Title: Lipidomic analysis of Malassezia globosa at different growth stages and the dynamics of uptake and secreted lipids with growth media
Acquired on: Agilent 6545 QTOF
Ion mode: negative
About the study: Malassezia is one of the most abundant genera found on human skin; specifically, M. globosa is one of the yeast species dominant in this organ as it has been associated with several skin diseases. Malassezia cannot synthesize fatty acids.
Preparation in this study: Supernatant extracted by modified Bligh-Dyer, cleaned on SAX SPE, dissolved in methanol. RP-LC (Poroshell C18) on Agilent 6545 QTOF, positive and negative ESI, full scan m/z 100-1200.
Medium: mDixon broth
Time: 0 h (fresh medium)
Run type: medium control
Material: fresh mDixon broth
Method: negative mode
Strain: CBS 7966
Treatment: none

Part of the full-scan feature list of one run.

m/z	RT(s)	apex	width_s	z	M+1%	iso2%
167.836	5	2.3e3	5	-	-	-
204.016	5	1.7e3	2	-	-	-
205.014	12	2.1e3	3	-	-	-
221.801	17	1.2e3	2	-	-	-
106.041	17	1.0e3	7	-	-	-
178.016	18	1.2e3	2	-	-	-
104.997	18	1.0e3	8	-	-	-
202.019	22	1.3e3	2	-	-	-
107.025	23	1.9e3	5	-	-	-
219.030	25	9.7e2	15	-	-	-
221.800	28	1.6e3	1	-	-	-
174.828	29	1.2e3	19	-	-	-
134.877	30	9.7e2	7	-	-	-
176.020	31	1.2e3	2	-	-	-
202.019	31	1.4e3	5	-	-	-
225.795	36	1.1e3	6	-	-	-
220.027	36	9.8e2	9	-	-	-
157.871	39	1.2e3	10	-	-	-
216.935	39	2.5e3	3	-	-	-
107.025	39	2.3e3	1	-	-	-
180.923	39	9.8e2	2	-	-	-
218.931	40	2.1e3	5	-	-	-
158.975	40	1.0e3	3	-	-	-
709.913	40	1.0e3	3	-	-	-
682.913	41	2.2e3	3	1	42	41
648.946	41	1.7e3	3	1	42	39
694.897	41	1.7e3	4	1	52	37
668.897	41	1.3e3	4	1	44	30
1177.643	41	1.2e3	4	1	56	-
1221.671	41	1.2e3	3	1	53	-
768.880	41	1.1e3	4	-	-	-
1353.752	41	1.0e3	2	1	76	-
622.946	41	1.5e3	3	-	-	-
180.973	41	1.4e3	3	-	-	-
115.920	41	1.3e3	5	-	-	-
634.930	41	1.1e3	2	-	-	-
742.880	41	9.6e2	3	-	-	-
109.041	42	2.0e3	3	-	-	-
1265.697	42	1.3e3	3	1	66	-
182.988	42	1.3e3	2	-	-	-
708.912	42	2.5e3	3	-	-	-
339.201	42	2.3e3	5	1	22	-
199.022	42	1.6e3	3	-	-	-
848.890	42	1.1e3	3	-	-	-
316.948	42	9.7e2	5	-	-	-
132.923	42	9.8e2	6	-	-	-
113.024	43	1.2e3	4	-	-	-
134.047	43	9.8e2	4	-	-	-
311.170	43	2.2e3	7	-	-	-
116.025	43	2.1e3	3	-	-	-
159.029	43	1.2e3	2	-	-	-
955.970	44	1.9e3	4	-	-	-
197.963	44	1.7e3	2	-	-	-
115.021	44	1.3e3	2	-	-	-
105.017	44	1.2e3	2	-	-	-
180.923	44	9.9e2	7	-	-	-
487.310	44	9.7e2	2	-	-	-
161.004	44	1.2e3	2	-	-	-
203.017	44	1.0e3	2	-	-	-
205.014	45	2.5e3	3	-	-	-
131.014	45	2.0e3	4	-	-	-
204.017	45	1.8e3	2	-	-	-
206.013	45	1.1e3	1	-	-	-
114.936	45	9.7e2	3	-	-	-
135.005	45	1.9e3	2	-	-	-
982.990	45	1.8e3	10	-	-	-
134.008	45	1.5e3	2	-	-	-
182.979	45	1.3e3	4	-	-	-
153.016	45	1.2e3	2	-	-	-
221.024	45	1.2e3	2	-	-	-
179.014	45	1.1e3	3	-	-	-
221.800	45	1.8e3	2	-	-	-
225.796	46	1.2e3	6	-	-	-
169.834	46	1.7e3	7	-	-	-
167.837	46	1.4e3	6	-	-	-
274.972	46	1.0e3	5	-	-	-
648.946	47	1.7e3	3	1	40	-
622.946	47	1.6e3	4	-	-	-
834.872	47	1.2e3	3	-	-	-
215.005	47	1.4e3	8	-	-	-
202.020	47	1.2e3	5	-	-	-
348.954	47	2.2e3	4	1	25	25
287.044	47	1.7e3	4	-	-	-
193.051	47	1.1e3	5	-	-	-
682.913	48	2.4e3	4	1	43	48
708.912	48	2.0e3	4	1	56	42
938.883	48	1.1e3	2	1	60	70
264.967	48	1.0e3	3	-	-	-
848.888	48	9.9e2	6	1	62	-
768.879	48	9.7e2	4	-	-	-
170.833	48	1.7e3	5	-	-	-
172.830	48	1.5e3	4	-	-	-
125.097	48	1.5e3	4	-	-	-
662.961	48	1.2e3	3	1	51	45
742.880	48	1.1e3	5	1	62	45
134.036	48	1.0e3	3	-	-	-
814.921	48	1.0e3	4	1	63	65
560.021	49	2.2e3	2	-	-	-
442.261	49	1.9e3	3	1	47	-
892.935	49	1.3e3	4	1	60	-
439.002	49	1.1e3	2	-	-	-
169.087	49	1.0e3	2	-	-	-
259.031	49	2.3e3	4	-	-	-
636.962	49	1.4e3	4	1	50	-
443.265	49	1.2e3	3	-	-	-
219.041	49	9.8e2	4	-	-	-
436.014	50	2.5e3	2	-	-	-
346.006	50	1.5e3	3	-	-	-
407.004	50	1.2e3	4	1	42	64
387.001	50	9.8e2	3	-	-	-
434.020	50	2.6e3	3	-	-	-
656.999	50	2.3e3	3	-	-	-
183.103	50	2.1e3	4	-	-	-
107.025	50	1.8e3	7	-	-	-
390.013	50	1.7e3	4	-	-	-
176.036	50	1.6e3	3	-	-	-
323.036	50	2.3e3	2	-	-	-
392.010	50	1.5e3	3	-	-	-
237.052	50	1.3e3	4	-	-	-
952.900	50	1.3e3	6	-	-	-
352.992	50	1.3e3	3	-	-	-
664.032	50	1.1e3	2	-	-	-
307.073	50	1.1e3	3	-	-	-
393.006	51	2.6e3	3	1	28	-
360.977	51	1.9e3	3	-	-	-
378.992	51	1.6e3	2	-	-	-
953.902	51	1.3e3	5	1	70	54
444.277	51	2.0e3	3	-	-	-
169.124	51	1.4e3	2	-	-	-
119.025	51	1.2e3	4	-	-	-
846.983	51	1.2e3	5	-	-	-
722.926	51	1.1e3	5	1	72	-
258.037	51	9.7e2	4	-	-	-
696.928	51	1.6e3	5	1	56	58
724.996	51	1.4e3	3	1	48	70
722.931	51	1.1e3	4	1	73	-
225.113	52	1.3e3	2	-	-	-
1058.909	52	1.1e3	5	1	65	-
394.997	52	2.7e3	4	1	31	-
462.994	52	1.3e3	4	-	-	-
271.156	53	2.4e3	3	-	-	-
159.103	53	1.4e3	2	-	-	-
756.895	53	1.2e3	4	1	45	-
273.171	53	1.1e3	3	-	-	-
966.915	53	1.1e3	7	1	69	81
116.026	53	1.6e3	6	-	-	-
906.949	53	1.3e3	4	-	-	-
490.301	53	1.3e3	3	-	-	-
138.019	53	1.1e3	2	-	-	-
185.118	53	9.7e2	4	-	-	-
197.119	54	1.7e3	3	-	-	-
198.150	54	1.2e3	3	-	-	-
315.136	54	1.1e3	3	-	-	-
242.177	54	2.3e3	2	-	-	-
242.140	54	1.5e3	3	-	-	-
449.256	54	1.4e3	3	-	-	-
343.214	54	1.4e3	6	-	-	-
560.287	54	1.3e3	2	1	55	-
898.590	54	1.2e3	2	1	53	-
199.134	54	1.1e3	4	-	-	-
408.922	54	1.1e3	6	-	-	-
481.283	54	2.7e3	2	1	35	-
829.547	54	2.5e3	2	1	53	-
876.562	54	2.4e3	2	1	41	-
130.017	54	2.4e3	5	-	-	-
853.525	54	2.0e3	2	1	49	-
381.233	54	1.8e3	3	-	-	-
209.119	54	1.5e3	3	-	-	-
301.202	54	1.2e3	3	-	-	-
115.920	54	1.0e3	9	-	-	-
275.169	54	1.0e3	2	-	-	-
719.459	55	2.9e3	2	1	59	-
521.276	55	2.8e3	3	-	-	-
747.490	55	2.7e3	2	1	58	18
813.553	55	2.7e3	3	1	54	-
497.294	55	2.4e3	3	1	44	-
450.291	55	2.2e3	3	-	-	-
421.228	55	2.1e3	3	1	41	-
475.269	55	1.7e3	3	1	33	-
183.140	55	1.6e3	3	-	-	-
495.296	55	1.5e3	3	-	-	-
297.154	55	1.5e3	3	-	-	-
567.285	55	1.4e3	2	1	46	-
594.295	55	1.3e3	2	-	-	-
479.284	55	1.3e3	3	1	41	-
435.277	55	1.3e3	3	-	-	-
397.226	55	1.3e3	4	-	-	-
287.187	55	1.3e3	2	-	-	-
514.284	55	1.3e3	3	-	-	-
507.177	55	1.2e3	1	-	-	-
1267.819	55	1.2e3	2	1	60	-
505.180	55	1.1e3	2	-	-	-
595.294	55	1.1e3	2	-	-	-
880.573	55	1.1e3	2	-	-	-
811.539	55	1.0e3	2	1	55	-
522.287	55	1.0e3	2	-	-	-
840.569	55	2.2e3	2	-	-	-
132.013	55	1.7e3	5	-	-	-
492.259	55	1.4e3	4	-	-	-
239.129	55	1.4e3	4	-	-	-
